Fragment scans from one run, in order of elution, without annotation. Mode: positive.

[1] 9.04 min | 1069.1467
peak_mz,Relative
535.2702,100
536.2731,36
533.2527,13
534.2583,10
537.2750,7

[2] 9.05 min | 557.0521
peak_mz,Relative
497.2194,100
513.2761,100
437.2090,96
139.1364,95
554.3389,93
263.1154,91
528.7811,91
236.1445,89
398.1943,84
469.2289,84
507.1913,82
288.9260,78
428.1724,78
518.2855,78
554.6060,78
226.9602,76
285.1933,76
455.3021,76
486.8458,76
204.0837,73
513.2418,73
431.9279,71
495.0784,71
495.2245,71
540.2323,71
521.3845,69
197.1220,67
317.1360,67
354.8956,67
367.1388,67
384.8224,67
421.9074,67
529.2526,67
256.2623,65
354.2136,65
434.2430,65

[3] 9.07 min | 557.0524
peak_mz,Relative
539.2548,100
537.4940,91
422.3196,72
409.3381,71
428.3982,63
513.2648,63
155.1025,62
186.0767,62
323.7221,60
189.1268,59
252.2667,59
264.2589,56
203.1633,55
277.1754,54
216.9306,53
264.2331,53
506.4915,53
509.7932,51
245.0243,50
221.1335,49
254.2905,49
301.2154,49
510.1752,49
176.1231,47
555.2191,47
555.3317,46
135.0840,45
280.3052,45
493.2858,45
555.2661,45
536.5151,42
554.5582,40

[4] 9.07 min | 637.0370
peak_mz,Relative
501.2254,100
536.2346,75
491.2052,66
519.2414,60
537.2449,46
520.2350,41
158.9612,37
593.2781,37
595.1979,37
502.2305,36
492.2029,34
501.2633,32
565.2316,32
503.2139,31
96.0509,30
226.9568,30
605.8871,30
635.4023,30
302.1382,29
306.2095,28
443.3214,27
436.7839,26
563.2280,26
245.1302,26
488.2907,25
536.2876,25
546.2314,25
633.9935,24
173.0964,24
478.2379,24
509.2541,24
535.2524,24
547.2324,23
135.0470,22
634.5398,22
177.1149,22

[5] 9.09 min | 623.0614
peak_mz,Relative
550.2580,100
551.2599,53
477.2258,25
478.2322,21
533.2575,18
621.4054,15
536.2416,12
549.2476,12
463.2122,12
534.2549,11
552.2645,10
605.2755,10
503.2492,10
464.2147,8
596.2626,8
595.2570,8
621.3327,7
621.2676,6
491.2453,6
595.3000,6
535.2451,6
435.2175,6
451.2477,6
449.2380,5
535.2247,5
579.2981,5
620.4913,5
493.2423,5
479.2402,5
619.4670,5
537.2358,5
559.2267,5
521.2112,4
460.2496,4
485.2271,4
531.2366,4

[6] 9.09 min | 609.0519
peak_mz,Relative
550.2589,100
607.2898,80
551.2617,66
463.2149,48
535.2410,28
185.1514,25
521.2237,20
533.2543,20
522.2509,19
477.2284,19
534.2636,18
535.2688,16
479.2462,15
450.2405,15
591.2683,15
548.2643,14
592.2725,14
537.2435,14
436.2274,14
449.2418,13
336.9262,13
607.4098,13
536.2397,13
435.2168,12
523.2335,12
552.2602,12
558.3051,12
180.9388,11
536.2896,11
438.2332,11
204.0894,11
280.2656,11
282.3183,11
532.2440,11
147.0872,10
187.0120,10

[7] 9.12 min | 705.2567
peak_mz,Relative
158.9657,100
466.5359,88
703.5443,75
226.9576,73
702.6027,72
331.2897,63
377.1355,63
699.4086,61
313.2689,58
595.6921,57
374.2639,56
314.2861,55
369.1818,54
201.1237,53
381.3287,52
407.1515,52
481.3770,52
185.0361,51
644.4400,51
660.5185,51
684.4218,51
105.0670,49
267.1758,49
690.5790,49
139.0754,48
169.1761,48
616.8152,48
686.8188,48
252.1597,47
353.0611,47
480.3035,47
617.1761,47
702.5661,47
228.0318,46
285.2249,46
311.2874,46

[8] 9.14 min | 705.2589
peak_mz,Relative
362.9245,100
430.9148,96
313.2756,78
458.2319,63
703.4498,58
466.5280,57
163.1121,54
373.2667,54
537.4002,54
542.5147,53
390.6843,52
703.5906,50
344.6639,49
672.4417,49
702.5947,49
226.9476,47
680.2515,47
158.9686,45
509.7080,45
651.7902,45
331.3105,44
701.6408,44
264.2817,43
536.2760,43
669.4178,42
621.6774,42
696.4738,42
68.9204,41
211.1342,41
319.1198,40
353.2662,40
684.4102,40
692.3833,40
703.1229,40
120.0883,39
216.9688,39

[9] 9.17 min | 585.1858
peak_mz,Relative
583.3782,100
582.2771,64
582.4106,58
582.4973,57
333.6768,40
449.9756,39
517.0899,39
566.6826,39
191.0504,38
444.8233,38
445.6800,37
133.0977,36
347.6930,36
583.2676,36
302.2978,36
465.2157,36
564.5251,36
266.2623,34
446.1128,34
95.0860,34
490.1841,34
581.8573,33
199.0685,32
236.2453,32
482.9148,32
98.0743,31
563.7115,31
565.5350,31
581.2190,31
263.2735,31
397.1662,31
434.7987,31
475.3744,31
507.2627,31
574.0970,31
91.9015,30

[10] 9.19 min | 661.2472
peak_mz,Relative
424.8919,100
548.4919,90
258.2312,87
346.2024,87
472.9341,87
462.3775,85
137.0945,78
657.4673,77
288.9300,75
439.1797,75
241.1366,73
363.2894,73
639.7490,72
263.1247,70
359.1855,70
456.8398,70
466.5291,70
381.2995,68
418.3294,68
562.4263,68
610.2286,68
422.1806,67
495.2724,67
484.4329,65
659.4987,65
174.1558,63
390.7039,63
408.3362,63
488.2511,63
531.2772,63
646.3397,63
659.3873,63
225.1018,62
270.1894,62
414.3581,62
561.4167,62

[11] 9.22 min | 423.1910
peak_mz,Relative
288.9259,100
421.2278,86
270.1469,67
271.0078,66
220.9389,64
404.7804,64
306.1295,61
404.1687,61
105.0689,54
273.1612,53
354.2580,53
278.0077,50
379.3642,50
321.2706,49
313.2003,47
421.1836,47

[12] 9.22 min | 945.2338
peak_mz,Relative
631.3304,100
547.2283,90
347.0936,82
363.0921,77
703.3447,75
257.0617,61
675.3140,61
359.0951,55
632.3528,55
527.2941,51
591.2223,49
346.0860,48
773.4365,48
731.3742,47
941.3923,46
463.1337,44
745.3875,44
577.2070,43
942.4124,42
530.2870,41
805.3831,41
830.4418,41
425.0482,40
492.1285,39
912.5803,39
319.0979,38
557.2794,38
718.3759,38
829.0718,38
213.0295,37
439.2747,37
128.0472,37
427.2334,36
320.1444,35
619.2538,35
786.4628,35

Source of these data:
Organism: Cyanobacteria
Mass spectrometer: maXis
Preparation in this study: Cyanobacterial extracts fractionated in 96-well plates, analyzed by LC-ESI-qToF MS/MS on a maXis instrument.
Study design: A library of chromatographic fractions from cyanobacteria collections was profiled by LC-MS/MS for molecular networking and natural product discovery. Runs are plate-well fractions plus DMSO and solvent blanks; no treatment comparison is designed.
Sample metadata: method: LC-ESI-qToF MS/MS, maXis
Dataset: Cyanobacteria
